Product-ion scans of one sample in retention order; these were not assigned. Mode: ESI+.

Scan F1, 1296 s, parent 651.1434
633.383,44
632.615,37
615.555,9
608.834,16
592.427,7
591.557,11
579.433,100
563.314,14
561.642,13
492.280,6
489.055,89
479.746,6
431.148,11
429.154,57
423.401,37
407.277,8
400.856,6
355.100,87
353.318,9
340.278,6
339.293,12
295.160,21
283.185,13
281.051,20
239.055,8
221.144,65
207.042,10
165.125,7

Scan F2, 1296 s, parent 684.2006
475.003,6
429.088,32
400.984,15
359.028,42
355.070,53
341.018,100
299.062,7
285.009,11
281.051,18
266.999,10
239.095,8
225.043,17
223.064,5
221.084,40
207.032,12
149.045,19
147.066,11

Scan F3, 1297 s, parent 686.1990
431.087,38
430.090,20
429.088,22
402.982,16
401.986,9
400.984,10
361.026,38
360.029,27
359.028,42
357.067,45
356.070,35
355.070,48
343.015,89
342.018,60
341.017,100
299.062,9
285.010,13
283.048,10
281.051,23
266.999,14
239.095,13
225.043,27
223.080,18
222.085,18
221.084,59
207.032,20
149.045,35
147.066,20

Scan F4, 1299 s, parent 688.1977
433.085,18
432.087,15
431.087,27
363.024,15
362.027,21
361.026,48
360.028,18
359.057,19
359.034,19
358.068,26
357.067,55
356.070,23
355.069,19
345.013,35
344.015,48
343.015,100
342.018,42
341.017,38
283.048,17
227.040,13
225.043,16
223.080,29
222.084,19
221.084,41
207.032,13
151.041,12
149.045,29
147.066,17

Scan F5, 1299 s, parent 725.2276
708.536,5
707.762,9
707.002,4
682.536,37
681.499,100
601.541,80
584.588,5
579.520,7
563.583,5
561.692,4
544.669,12
441.353,5
386.345,5
364.310,5
184.110,5
163.977,4

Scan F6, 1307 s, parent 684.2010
475.003,6
429.088,32
400.985,15
359.028,43
355.070,56
341.018,100
299.062,8
285.010,12
281.051,19
266.999,11
239.095,8
225.043,17
223.064,5
221.084,41
207.032,13
149.045,19
147.066,12

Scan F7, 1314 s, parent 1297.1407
1265.001,10
1263.023,100
1249.221,16
1248.576,5
1175.090,19

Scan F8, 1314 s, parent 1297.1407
1264.053,16
1262.124,100
1261.491,17
1247.994,31
1174.045,25
1159.994,5

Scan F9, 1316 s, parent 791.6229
186.078,22
185.077,32
184.073,100

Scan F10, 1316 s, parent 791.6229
791.630,9
782.607,5
761.993,10
186.050,23
185.019,37
184.056,100

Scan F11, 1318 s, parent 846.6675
787.569,7
706.017,5
689.588,4
669.966,5
592.112,5
577.758,4
515.059,4
484.927,4
344.893,5
184.073,100
146.981,8

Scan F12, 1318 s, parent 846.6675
828.985,5
816.862,6
816.190,6
788.671,100
787.637,57
786.760,5
758.205,13
705.655,7
684.022,5
184.136,7

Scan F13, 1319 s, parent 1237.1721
1221.172,8
1205.116,31
1204.447,8
1203.039,100
1189.097,92
1188.193,10
1115.089,26
1114.275,5
1101.060,44
1100.289,8
1027.082,7
832.364,13
831.433,13

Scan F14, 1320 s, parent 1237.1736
1219.838,9
1204.009,29
1203.338,8
1202.067,66
1201.428,22
1188.013,100
1187.349,18
1114.056,27
1099.965,46
1098.980,7
1026.036,9
922.738,4
831.886,8
830.987,13

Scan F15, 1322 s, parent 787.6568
769.586,24
186.033,8
185.066,29
184.022,100

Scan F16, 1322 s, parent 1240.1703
1223.096,10
1207.025,33
1205.054,85
1191.145,100
1190.488,22
1117.103,27
1116.264,8
1103.040,43
1102.189,9
1029.125,6
1015.005,4

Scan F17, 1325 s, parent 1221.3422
1188.067,5
1187.221,100
1186.549,30
1185.735,20
1171.120,7
921.278,6
903.104,5
823.677,7
577.348,4
505.048,6
504.162,13
503.110,19
446.071,6
445.091,8
431.099,11
430.113,11
429.057,35
372.114,6
371.172,10
357.040,10
356.034,17
355.117,29
341.038,19
326.990,5
281.090,18

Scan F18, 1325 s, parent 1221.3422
1186.262,100
1185.488,40
1184.476,13
1170.297,5
785.974,7
504.060,18
503.046,25
430.111,21
429.074,36
372.138,7
371.013,5
356.138,14
355.105,18
341.055,14
325.019,5
282.051,5
280.990,12
267.027,5

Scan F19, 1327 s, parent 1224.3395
1189.228,100
1188.370,47
1187.333,26
1173.058,11
962.979,9
948.451,12
923.285,10
832.206,8
831.276,60
818.934,37
817.905,30
799.870,13
785.874,8
652.227,7
579.080,8
506.032,14
503.093,11
447.175,9
432.062,19
431.212,11
430.220,14
429.241,23
357.099,7
356.192,33
355.098,21
341.942,9
281.043,15
248.942,8

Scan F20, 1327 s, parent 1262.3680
1247.071,10
1175.102,100
1174.079,10
1158.974,10
1100.954,7
1087.035,6
1086.148,4
1040.841,5
1013.068,6
998.956,5
834.724,5
819.234,8
812.808,7
743.126,6
563.242,6

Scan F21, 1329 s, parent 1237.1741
1220.978,21
1205.136,15
1204.247,8
1203.027,39
1189.045,100
1130.930,65
1129.098,5
1115.057,45
1101.064,37
1100.156,7
1027.126,9

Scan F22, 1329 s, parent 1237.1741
1219.964,26
1204.144,20
1203.424,6
1202.178,48
1201.348,8
1188.143,100
1187.448,13
1130.147,74
1129.337,19
1114.050,51
1100.082,42
1099.060,7
1026.042,11

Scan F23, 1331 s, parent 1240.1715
1222.993,32
1207.159,26
1206.168,5
1205.105,48
1204.286,8
1191.099,100
1190.135,11
1133.097,52
1132.264,12
1131.473,7
1117.093,44
1116.252,10
1115.192,5
1103.043,37
1102.172,9
1101.087,4
1028.946,7

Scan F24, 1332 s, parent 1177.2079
1161.172,27
1160.437,5
1145.149,47
1143.113,6
1129.113,100
1128.434,24
1071.158,10
1055.196,31
1054.412,12
1053.238,6
1041.083,53
1040.052,7
967.113,14
952.971,12
893.059,4
879.008,4

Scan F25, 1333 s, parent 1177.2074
1160.830,4
1159.979,30
1158.819,4
1144.145,41
1142.193,11
1128.020,100
1069.832,8
1053.988,33
1040.079,38
1039.116,6
966.155,21
964.984,5
952.050,14
818.176,5

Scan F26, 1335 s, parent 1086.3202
1055.263,11
1052.241,35
1050.879,13
1038.657,14
1038.030,100
1037.299,26
1024.505,5
864.781,8
504.085,15
503.067,33
445.334,10
429.892,9
428.993,34
415.917,19
372.402,4
359.073,20
356.197,7
354.977,65
345.225,9
341.139,31
282.073,24
281.024,13
267.991,6
267.114,7

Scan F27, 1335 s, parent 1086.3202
1070.133,12
1067.946,29
1051.133,64
1037.224,100
1036.222,45
1023.172,4
1020.340,6
982.033,6
980.772,22
924.029,5
894.123,6
822.010,6
814.921,5
804.856,13
725.193,5
593.180,8
576.858,24
503.187,22
445.022,6
429.110,95
371.185,20
368.707,6
355.060,74
340.983,16
327.118,7
299.224,7
281.141,15

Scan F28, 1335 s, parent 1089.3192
1054.269,65
1052.773,12
1043.891,8
1041.170,19
1040.279,100
1038.020,13
999.244,7
955.595,14
879.719,16
535.101,10
506.081,42
505.190,9
504.232,21
503.209,17
432.073,11
431.276,24
430.212,27
428.925,27
358.987,12
357.157,20
355.275,41
343.264,12
339.029,10
325.076,8
282.952,11
280.967,30
267.103,7
237.085,12

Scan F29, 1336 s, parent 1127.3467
1109.927,30
1096.523,9
1094.812,8
1085.720,18
1074.688,34
1064.084,15
1055.770,7
1051.459,17
1046.660,22
1040.000,100
1038.908,18
1025.972,14
966.056,69
965.097,6
952.084,28
924.604,7
906.048,23
892.452,12
877.818,12
831.979,7
831.133,19
818.200,12
808.707,29
697.618,12
669.996,12
649.755,9
638.104,36
580.480,8

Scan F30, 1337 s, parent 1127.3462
1098.213,22
1094.768,24
1076.678,41
1074.935,48
1067.731,6
1040.951,14
1039.045,100
993.866,29
967.201,17
965.061,49
944.777,8
938.984,5
905.128,12
877.198,15
848.709,21
843.610,13
833.937,6
831.129,12
817.250,65
792.703,10
791.547,24
742.985,8
716.529,11
683.063,8
460.999,11
396.287,14
294.994,6

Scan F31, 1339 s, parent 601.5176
601.510,79
583.500,27
545.500,100
527.471,83
519.489,4
517.429,5
509.470,36
503.466,11
491.476,5
489.407,7
461.469,4
447.380,5
433.358,7
419.373,5
339.281,32
337.306,12
335.299,6
321.273,8
319.244,38
301.240,5
265.246,28
263.182,33
245.243,16
175.156,5
163.187,6
161.209,4
149.138,7
135.147,6

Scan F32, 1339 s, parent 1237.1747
1221.122,56
1220.370,10
1205.022,38
1203.727,6
1202.985,53
1189.025,100
1130.960,12
1115.192,33
1114.237,10
1101.108,58
1100.286,14
1027.003,13
1012.964,6

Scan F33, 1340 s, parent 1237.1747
1220.094,57
1204.230,31
1203.582,8
1202.204,36
1201.465,12
1188.065,100
1130.230,13
1114.211,39
1113.351,5
1100.071,61
1099.125,10
1026.071,15
1012.084,5

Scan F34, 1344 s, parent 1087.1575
1071.098,75
1055.053,100
967.120,14

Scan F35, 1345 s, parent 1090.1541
1073.888,5
1073.069,47
1072.367,9
1071.548,5
1057.033,100
969.075,20
895.239,4

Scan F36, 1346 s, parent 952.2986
903.317,100
902.387,13
681.191,7
237.092,16

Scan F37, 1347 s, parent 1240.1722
1223.132,40
1222.289,8
1220.379,4
1207.034,93
1206.358,24
1205.079,28
1191.079,100
1190.358,21
1133.104,10
1117.060,33
1116.085,4
1102.925,50
1102.013,10
1101.261,11
1029.066,10
821.707,5

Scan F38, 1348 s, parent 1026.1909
816.996,6
742.974,24
728.922,100
668.956,17
654.904,32
608.989,14
594.937,49
534.970,36
475.002,9
460.952,35
418.995,5
415.037,6
400.985,29
359.028,6
355.070,5
344.977,6
341.018,16
326.966,10
299.061,10
285.010,5
281.051,22
266.999,6
239.095,8
225.043,13
221.084,50
207.032,10
149.045,53
147.066,33

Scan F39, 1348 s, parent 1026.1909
1009.183,12
993.103,100
905.110,29

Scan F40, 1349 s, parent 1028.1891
1011.123,17
1010.093,13
995.197,100
994.462,66
993.694,18
907.093,33
906.125,17

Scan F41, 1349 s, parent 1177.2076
1161.221,31
1160.610,7
1145.049,18
1143.742,4
1143.039,100
1128.999,47
1055.079,19
1041.086,34
1040.256,7
967.099,10
953.071,8

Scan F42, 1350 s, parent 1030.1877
1013.147,18
1012.102,15
997.152,100
996.283,62
995.603,15
909.088,28
908.112,15
907.165,6

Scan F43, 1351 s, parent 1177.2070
1160.230,26
1159.614,7
1144.223,12
1143.489,7
1142.103,100
1128.117,62
1054.133,18
1040.074,38
1039.064,8
966.142,12
952.030,7

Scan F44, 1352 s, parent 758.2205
475.004,5
429.087,13
416.036,10
415.036,44
400.985,4
360.029,7
359.028,30
356.069,6
355.070,35
344.976,8
342.017,13
341.017,69
326.966,13
300.061,7
299.061,41
285.010,7
282.051,15
281.051,100
266.999,7
239.095,8
225.043,20
222.084,5
221.084,48
207.032,14
184.073,5
149.045,45
147.065,28

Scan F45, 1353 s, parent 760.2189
431.087,13
417.035,40
416.037,22
415.037,29
361.026,19
360.029,14
359.028,25
357.068,24
356.071,17
355.070,32
343.015,45
342.018,32
341.018,57
326.965,11
301.059,18
300.062,17
299.062,41
283.048,47
282.052,40
281.051,100
239.095,9
225.043,22
223.080,14
222.085,14
221.084,52
207.032,16
149.045,59
147.066,36

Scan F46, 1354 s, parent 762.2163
418.034,33
417.035,42
416.037,33
415.036,19
361.026,26
360.029,25
359.029,26
358.067,20
357.068,32
356.070,29
355.070,26
344.015,35
343.015,64
342.018,51
341.017,47
301.059,31
300.062,32
299.062,39
284.049,27
283.048,73
282.051,71
281.051,100
225.043,25
223.080,26
222.085,31
221.084,55
149.045,72
147.065,44

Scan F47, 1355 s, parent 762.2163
744.267,7
507.086,42
506.108,100
505.136,93
504.175,48
503.131,18
433.067,15
432.084,40
431.111,54
430.145,33
429.101,20
417.031,9
358.066,8
357.094,15
356.071,11
355.113,8
344.030,8
343.053,16
342.090,9
341.042,10
301.096,12
300.055,9
299.080,12
285.060,10
284.045,29
283.067,81
282.116,66
281.122,76

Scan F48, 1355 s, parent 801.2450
185.076,10
184.073,100

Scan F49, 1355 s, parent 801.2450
782.644,24
185.029,14
184.030,100

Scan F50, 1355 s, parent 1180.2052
1162.975,16
1147.167,20
1146.451,4
1145.089,100
1144.065,10
1130.968,96
1073.077,9
1057.033,17
1055.958,4
1043.067,79
1042.038,21
1040.754,8
969.117,13
968.084,6
967.272,4
955.053,14
954.138,5
881.038,4
793.040,5

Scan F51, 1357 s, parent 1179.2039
1162.072,12
1146.061,9
1143.963,100
1130.172,35
1129.445,7
1071.986,8
1056.051,14
1042.013,45
1041.119,12
968.035,11
967.076,6
952.880,6
879.933,5

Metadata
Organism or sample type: Homo sapiens
Run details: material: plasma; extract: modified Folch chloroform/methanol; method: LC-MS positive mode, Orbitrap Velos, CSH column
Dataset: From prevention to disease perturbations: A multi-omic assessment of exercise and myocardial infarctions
